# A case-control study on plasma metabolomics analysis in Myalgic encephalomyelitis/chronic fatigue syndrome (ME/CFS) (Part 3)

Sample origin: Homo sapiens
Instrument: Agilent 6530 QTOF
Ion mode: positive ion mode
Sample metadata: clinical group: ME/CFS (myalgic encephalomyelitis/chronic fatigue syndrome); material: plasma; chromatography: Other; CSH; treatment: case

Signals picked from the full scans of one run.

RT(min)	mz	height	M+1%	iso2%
10.56	922.847	2.9e3	-	-
10.57	450.351	2.5e3	-	-
10.58	194.120	5.2e3	-	-
10.58	1427.385	3.3e3	74	39
10.58	776.727	3.1e3	-	-
10.58	383.359	3.2e3	-	-
10.58	238.209	3.0e3	-	-
10.58	718.649	2.8e3	-	-
10.58	198.861	2.5e3	-	-
10.59	252.227	4.8e3	-	-
10.59	719.648	2.5e3	-	-
10.60	810.754	9.1e3	-	-
10.60	559.953	3.7e3	-	-
10.61	842.734	5.9e3	36	-
10.61	300.144	5.2e3	-	-
10.61	736.694	3.9e3	55	-
10.62	267.254	6.1e3	-	-
10.62	136.064	3.2e3	-	-
10.63	811.757	5.8e3	39	-
10.63	738.707	3.6e3	-	-
10.63	841.728	5.9e3	-	-
10.63	680.634	5.1e3	56	-
10.63	523.880	3.6e3	42	-
10.63	766.591	2.7e3	-	-
10.63	1020.894	2.7e3	94	-
10.64	187.060	6.6e3	-	-
10.64	724.696	4.0e3	58	-
10.64	138.906	3.7e3	-	-
10.64	566.946	3.5e3	-	-
10.64	977.836	2.7e3	-	-
10.65	197.177	9.0e3	-	-
10.65	948.884	8.6e3	-	-
10.65	931.812	8.5e3	-	-
10.65	865.793	8.2e3	-	-
10.65	750.711	6.8e3	50	-
10.65	242.225	4.1e3	-	-
10.65	199.170	3.1e3	-	-
10.65	669.634	2.8e3	-	-
10.65	696.661	2.5e3	-	-
10.65	544.921	2.3e3	-	-
10.66	654.620	6.4e3	57	-
10.66	738.713	3.5e3	-	-
10.66	739.714	2.7e3	-	-
10.67	922.870	3.8e3	-	-
10.67	957.849	3.7e3	-	-
10.67	881.826	3.4e3	-	-
10.67	548.932	2.3e3	-	-
10.68	283.265	2.6e3	-	-
10.68	545.931	2.5e3	-	-
10.68	765.578	5.7e3	-	-
10.68	198.861	3.0e3	-	-
10.69	255.235	7.0e3	-	-
10.69	300.147	4.9e3	-	-
10.69	752.566	3.1e3	-	-
10.69	265.142	2.6e3	-	-
10.70	915.815	1.1e4	-	-
10.70	214.193	9.8e3	-	-
10.70	893.764	9.7e3	-	-
10.70	1022.910	8.3e3	-	-
10.70	894.781	6.2e3	-	-
10.70	562.949	5.6e3	-	-
10.70	413.265	5.1e3	-	-
10.70	559.949	3.7e3	-	-
10.70	533.907	3.4e3	-	-
10.70	467.243	2.4e3	-	-
10.71	236.167	5.1e3	-	-
10.71	535.912	3.8e3	-	-
10.72	440.216	4.3e3	-	-
10.72	1036.917	4.1e3	87	37
10.72	381.285	3.8e3	-	-
10.73	1023.913	5.3e3	50	-
10.73	550.628	3.0e3	-	-
10.74	256.821	3.3e3	-	-
10.74	272.264	2.5e3	-	-
10.75	344.231	2.6e3	-	-
10.76	338.093	4.0e3	-	-
10.76	254.822	3.1e3	-	-
10.76	214.087	2.6e3	-	-
10.77	228.208	1.1e4	13	-
10.77	453.229	7.5e3	23	-
10.77	914.816	7.4e3	-	-
10.77	694.650	5.4e3	-	-
10.77	300.143	4.6e3	-	-
10.77	523.882	4.3e3	-	-
10.77	551.928	3.9e3	-	-
10.77	983.879	3.6e3	-	-
10.77	275.273	2.9e3	-	-
10.77	140.903	2.8e3	-	-
10.77	748.038	2.6e3	-	-
10.78	968.857	5.3e3	67	-
10.78	426.201	4.3e3	-	-
10.78	303.307	4.3e3	-	-
10.78	1036.928	3.9e3	-	-
10.78	592.953	3.2e3	-	-
10.78	390.281	3.0e3	-	-
10.78	281.164	2.6e3	-	-
10.79	199.174	3.7e3	-	-
10.79	560.952	2.9e3	-	-
10.79	494.411	2.4e3	-	-
10.81	566.947	5.1e3	-	-
10.81	978.865	3.4e3	-	-
10.81	390.288	2.6e3	-	-
10.81	941.834	2.5e3	-	-
10.82	829.740	5.6e3	70	-
10.82	915.829	5.1e3	-	-
10.82	978.847	3.7e3	-	-
10.82	368.279	2.7e3	-	-
10.82	866.813	2.6e3	-	-
10.83	1688.525	6.3e3	117	72
10.83	979.850	4.1e3	76	-
10.83	859.788	3.1e3	-	-
10.83	836.786	2.3e3	-	-
10.83	964.915	3.7e3	-	-
10.83	178.123	3.4e3	-	-
10.83	886.857	3.1e3	-	-
10.84	464.379	5.8e3	-	-
10.84	913.721	4.7e3	-	-
10.84	1057.652	3.8e3	-	-
10.84	368.429	2.4e3	-	-
10.85	242.123	6.4e3	-	-
10.85	872.737	4.5e3	-	-
10.85	1499.438	3.7e3	118	101
10.85	281.170	3.6e3	-	-
10.85	999.693	3.2e3	62	-
10.85	915.713	2.8e3	-	-
10.85	998.694	2.7e3	-	-
10.85	1055.651	2.6e3	66	-
10.85	984.906	2.5e3	-	-
10.85	1498.440	2.5e3	-	-
10.85	864.826	2.4e3	-	-
10.86	195.125	5.6e3	-	-
10.86	866.834	2.7e3	-	-
10.87	194.118	4.1e3	-	-
10.87	350.258	3.9e3	-	-
10.87	652.624	2.5e3	-	-
10.87	167.153	2.3e3	-	-
10.87	300.289	5.1e3	-	-
10.87	258.103	5.1e3	-	-
10.87	956.862	3.8e3	47	-
10.87	577.523	3.8e3	-	-
10.87	924.769	3.7e3	-	-
10.87	257.233	2.9e3	-	-
10.87	867.829	2.7e3	-	-
10.88	188.055	7.2e3	-	-
10.88	663.460	6.9e3	59	-
10.88	997.695	5.2e3	-	-
10.88	258.098	4.9e3	-	-
10.88	281.167	4.4e3	-	-
10.89	300.150	1.0e4	-	-
10.89	943.854	1.0e4	-	-
10.89	206.090	9.6e3	-	-
10.89	965.746	7.3e3	-	-
10.89	275.278	4.1e3	-	-
10.89	885.784	3.8e3	-	-
10.89	205.188	3.4e3	-	-
10.89	1328.230	3.2e3	-	-
10.89	603.542	3.0e3	-	-
10.89	135.112	2.9e3	-	-
10.89	313.292	2.7e3	-	-
10.89	913.881	2.7e3	-	-
10.89	968.772	2.6e3	-	-
10.89	643.636	2.6e3	-	-
10.89	725.711	2.5e3	-	-
10.90	228.106	6.9e3	-	-
10.90	910.805	5.7e3	29	-
10.90	150.027	4.7e3	-	-
10.90	967.747	4.4e3	-	-
10.90	999.681	3.7e3	-	-
10.90	165.112	3.6e3	-	-
10.90	731.556	2.5e3	-	-
10.90	383.333	2.4e3	-	-
10.90	419.318	2.3e3	-	-
10.91	955.851	7.9e3	-	-
10.91	923.755	6.4e3	-	-
10.91	464.374	5.7e3	40	-
10.91	651.615	5.3e3	-	-
10.91	695.653	5.0e3	-	-
10.91	696.660	4.6e3	-	-
10.91	153.137	4.6e3	-	-
10.91	230.140	4.3e3	-	-
10.91	753.738	3.9e3	-	-
10.91	239.149	3.3e3	-	-
10.91	178.121	3.1e3	-	-
10.91	551.933	2.7e3	-	-
10.91	261.142	2.5e3	-	-
10.92	642.621	7.2e3	46	-
10.92	386.377	4.1e3	-	-
10.92	243.211	4.0e3	-	-
10.92	1023.698	3.1e3	-	-
10.92	915.823	2.6e3	-	-
10.92	689.567	4.0e3	48	-
10.92	381.288	4.0e3	-	-
10.92	219.209	3.3e3	-	-
10.93	931.836	9.9e3	-	-
10.93	352.248	6.9e3	-	-
10.93	1272.162	5.9e3	81	49
10.93	965.732	4.8e3	-	-
10.93	368.268	4.1e3	-	-
10.93	924.754	3.7e3	-	-
10.94	281.163	3.2e3	-	-
